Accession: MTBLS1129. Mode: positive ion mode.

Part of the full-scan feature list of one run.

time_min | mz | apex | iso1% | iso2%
4.16 | 990.817 | 4.2e3 | - | -
4.16 | 754.263 | 4.2e3 | - | -
4.16 | 543.768 | 4.0e3 | - | -
4.16 | 543.338 | 3.8e3 | - | -
4.16 | 544.050 | 3.1e3 | - | -
4.16 | 637.736 | 1.9e4 | 67 | -
4.16 | 637.572 | 1.9e4 | 72 | -
4.16 | 638.397 | 1.8e4 | 73 | -
4.16 | 638.563 | 1.6e4 | 45 | -
4.16 | 752.674 | 1.4e4 | - | -
4.16 | 761.475 | 1.3e4 | - | -
4.16 | 761.677 | 1.2e4 | - | -
4.16 | 639.223 | 1.1e4 | - | -
4.16 | 762.468 | 1.0e4 | - | -
4.16 | 762.669 | 9.6e3 | - | -
4.16 | 948.827 | 9.5e3 | - | -
4.16 | 638.074 | 9.5e3 | - | -
4.16 | 637.403 | 9.2e3 | - | -
4.16 | 753.464 | 9.0e3 | - | -
4.16 | 752.476 | 8.4e3 | - | -
4.16 | 947.335 | 8.1e3 | 80 | -
4.16 | 549.918 | 7.7e3 | - | -
4.16 | 958.341 | 7.6e3 | 79 | -
4.16 | 549.770 | 7.0e3 | - | -
4.16 | 762.268 | 6.5e3 | 54 | -
4.16 | 634.894 | 6.1e3 | 73 | -
4.16 | 642.234 | 6.1e3 | - | -
4.16 | 635.723 | 5.9e3 | - | -
4.16 | 947.087 | 5.8e3 | 163 | -
4.16 | 550.624 | 5.4e3 | - | -
4.16 | 639.558 | 5.3e3 | - | -
4.16 | 761.278 | 5.2e3 | - | -
4.16 | 635.555 | 4.5e3 | - | -
4.16 | 550.481 | 4.3e3 | - | -
4.16 | 550.767 | 4.1e3 | - | -
4.16 | 550.058 | 3.9e3 | - | -
4.16 | 550.337 | 3.7e3 | - | -
4.16 | 648.726 | 3.6e3 | - | -
4.16 | 634.559 | 3.3e3 | - | -
4.16 | 633.717 | 2.9e3 | 117 | -
4.17 | 645.734 | 1.6e4 | 61 | -
4.17 | 645.078 | 1.6e4 | - | -
4.17 | 644.909 | 1.5e4 | 78 | -
4.17 | 645.569 | 1.0e4 | 147 | -
4.17 | 770.483 | 9.8e3 | - | -
4.17 | 761.879 | 9.5e3 | - | -
4.17 | 770.283 | 9.3e3 | - | -
4.17 | 771.473 | 8.4e3 | 52 | -
4.17 | 644.739 | 8.3e3 | - | -
4.17 | 771.275 | 7.9e3 | - | -
4.17 | 556.062 | 7.7e3 | - | -
4.17 | 562.493 | 7.6e3 | - | -
4.17 | 780.079 | 7.4e3 | - | -
4.17 | 780.283 | 7.4e3 | - | -
4.17 | 770.683 | 7.0e3 | - | -
4.17 | 562.353 | 6.9e3 | - | -
4.17 | 556.206 | 6.6e3 | - | -
4.17 | 645.409 | 6.1e3 | - | -
4.17 | 959.835 | 5.9e3 | - | -
4.17 | 771.076 | 5.8e3 | - | -
4.17 | 771.672 | 5.3e3 | - | -
4.17 | 556.913 | 5.0e3 | - | -
4.17 | 958.094 | 4.9e3 | 161 | -
4.17 | 563.206 | 4.8e3 | - | -
4.17 | 556.347 | 4.8e3 | - | -
4.17 | 959.583 | 4.8e3 | - | -
4.17 | 770.081 | 4.5e3 | - | -
4.17 | 555.919 | 4.5e3 | - | -
4.17 | 656.909 | 4.5e3 | - | -
4.17 | 562.208 | 4.3e3 | - | -
4.17 | 762.074 | 4.3e3 | 77 | -
4.17 | 649.404 | 4.0e3 | - | -
4.17 | 810.602 | 3.9e3 | - | -
4.17 | 555.355 | 3.7e3 | - | -
4.17 | 643.063 | 3.7e3 | - | -
4.17 | 560.060 | 3.3e3 | - | -
4.17 | 656.228 | 2.8e3 | - | -
4.17 | 652.412 | 1.3e4 | 65 | -
4.17 | 653.072 | 1.3e4 | 69 | -
4.17 | 652.246 | 1.3e4 | 85 | -
4.17 | 653.239 | 1.3e4 | 48 | -
4.17 | 659.752 | 1.3e4 | - | -
4.17 | 779.286 | 7.5e3 | - | -
4.17 | 779.088 | 7.5e3 | - | -
4.17 | 659.918 | 7.4e3 | 101 | -
4.17 | 969.598 | 7.3e3 | - | -
4.17 | 561.787 | 6.6e3 | - | -
4.17 | 652.083 | 6.6e3 | - | -
4.17 | 969.348 | 6.5e3 | 81 | -
4.17 | 779.490 | 6.3e3 | - | -
4.17 | 561.644 | 6.1e3 | - | -
4.17 | 562.636 | 6.0e3 | - | -
4.17 | 568.931 | 6.0e3 | - | -
4.17 | 563.061 | 5.4e3 | - | -
4.17 | 980.356 | 5.4e3 | - | -
4.17 | 569.351 | 5.3e3 | - | -
4.17 | 562.779 | 4.9e3 | - | -
4.17 | 659.418 | 4.6e3 | - | -
4.17 | 561.932 | 4.5e3 | - | -
4.17 | 970.840 | 4.4e3 | - | -
4.17 | 780.480 | 4.3e3 | - | -
4.17 | 970.587 | 4.3e3 | - | -
4.17 | 553.772 | 4.2e3 | - | -
4.17 | 559.920 | 4.0e3 | - | -
4.17 | 555.499 | 4.0e3 | - | -
4.17 | 770.884 | 4.0e3 | - | -
4.17 | 778.888 | 3.9e3 | - | -
4.17 | 650.234 | 3.8e3 | - | -
4.17 | 981.593 | 3.7e3 | - | -
4.17 | 969.096 | 3.6e3 | - | -
4.17 | 657.737 | 3.5e3 | - | -
4.17 | 991.873 | 3.4e3 | - | -
4.18 | 659.586 | 1.3e4 | 49 | -
4.18 | 660.408 | 9.8e3 | 88 | -
4.18 | 568.787 | 8.4e3 | - | -
4.18 | 568.645 | 7.6e3 | - | -
4.18 | 788.092 | 7.2e3 | - | -
4.18 | 796.900 | 7.0e3 | - | -
4.18 | 787.891 | 6.7e3 | - | -
4.18 | 788.884 | 5.7e3 | - | -
4.18 | 567.934 | 5.7e3 | - | -
4.18 | 568.083 | 5.5e3 | - | -
4.18 | 980.605 | 5.5e3 | - | -
4.18 | 575.784 | 5.3e3 | - | -
4.18 | 575.217 | 5.0e3 | - | -
4.18 | 568.220 | 4.8e3 | - | -
4.18 | 798.091 | 4.7e3 | - | -
4.18 | 797.689 | 4.6e3 | - | -
4.18 | 653.567 | 4.5e3 | 157 | -
4.18 | 568.500 | 4.4e3 | - | -
4.18 | 574.225 | 4.3e3 | - | -
4.18 | 664.251 | 4.3e3 | - | -
4.18 | 991.618 | 4.2e3 | 95 | -
4.18 | 666.755 | 4.0e3 | - | -
4.18 | 788.685 | 3.7e3 | - | -
4.18 | 797.491 | 3.7e3 | - | -
4.18 | 575.501 | 3.5e3 | - | -
4.18 | 779.689 | 3.3e3 | - | -
4.18 | 657.572 | 2.8e3 | - | -
4.18 | 572.499 | 2.8e3 | - | -
4.18 | 667.746 | 9.8e3 | 60 | -
4.18 | 667.091 | 9.7e3 | - | -
4.18 | 666.922 | 8.3e3 | 95 | -
4.18 | 574.931 | 7.2e3 | 44 | -
4.18 | 575.079 | 6.8e3 | - | -
4.18 | 789.086 | 6.0e3 | - | -
4.18 | 788.296 | 5.7e3 | - | -
4.18 | 796.696 | 5.4e3 | - | -
4.18 | 667.578 | 5.2e3 | 170 | -
4.18 | 574.793 | 5.1e3 | - | -
4.18 | 574.364 | 5.1e3 | - | -
4.18 | 575.639 | 4.8e3 | - | -
4.18 | 797.098 | 4.6e3 | - | -
4.18 | 797.889 | 4.6e3 | - | -
4.18 | 661.070 | 4.3e3 | 111 | -
4.18 | 581.084 | 4.1e3 | - | -
4.18 | 667.419 | 4.1e3 | - | -
4.18 | 805.505 | 4.1e3 | - | -
4.18 | 581.928 | 4.0e3 | - | -
4.18 | 581.788 | 3.8e3 | - | -
4.18 | 571.933 | 3.3e3 | - | -
4.18 | 992.847 | 3.1e3 | - | -
4.18 | 787.690 | 2.9e3 | - | -
4.18 | 797.302 | 2.8e3 | - | -
4.18 | 678.924 | 2.6e3 | - | -
4.19 | 674.424 | 8.5e3 | 49 | -
4.19 | 675.085 | 7.9e3 | - | -
4.19 | 675.253 | 7.3e3 | - | -
4.19 | 674.258 | 7.1e3 | 83 | -
4.19 | 581.363 | 6.8e3 | - | -
4.19 | 581.219 | 6.7e3 | - | -
4.19 | 681.763 | 6.1e3 | - | -
4.19 | 586.801 | 5.2e3 | - | -
4.19 | 586.946 | 5.1e3 | - | -
4.19 | 682.420 | 5.1e3 | 101 | -
4.19 | 991.364 | 5.0e3 | - | -
4.19 | 393.223 | 4.9e3 | - | -
4.19 | 805.704 | 4.9e3 | - | -
4.19 | 580.798 | 4.7e3 | - | -
4.19 | 587.795 | 4.7e3 | - | -
4.19 | 581.507 | 4.6e3 | - | -
4.19 | 580.657 | 4.6e3 | - | -
4.19 | 682.256 | 4.3e3 | 120 | -
4.19 | 580.517 | 4.3e3 | - | -
4.19 | 814.509 | 3.9e3 | - | -
4.19 | 814.308 | 3.9e3 | - | -
4.19 | 674.759 | 3.7e3 | - | -
4.19 | 674.096 | 3.5e3 | - | -
4.19 | 682.103 | 3.5e3 | - | -
4.19 | 806.894 | 3.3e3 | - | -
4.19 | 574.510 | 3.2e3 | - | -
4.19 | 580.945 | 3.0e3 | - | -
4.19 | 683.420 | 2.9e3 | - | -
4.19 | 675.586 | 2.9e3 | 101 | -
4.19 | 675.745 | 2.9e3 | 131 | -
4.19 | 683.254 | 2.8e3 | - | -
4.19 | 587.653 | 5.9e3 | - | -
4.19 | 587.511 | 5.7e3 | - | -
4.19 | 681.596 | 5.5e3 | 79 | -
4.19 | 593.800 | 5.4e3 | - | -
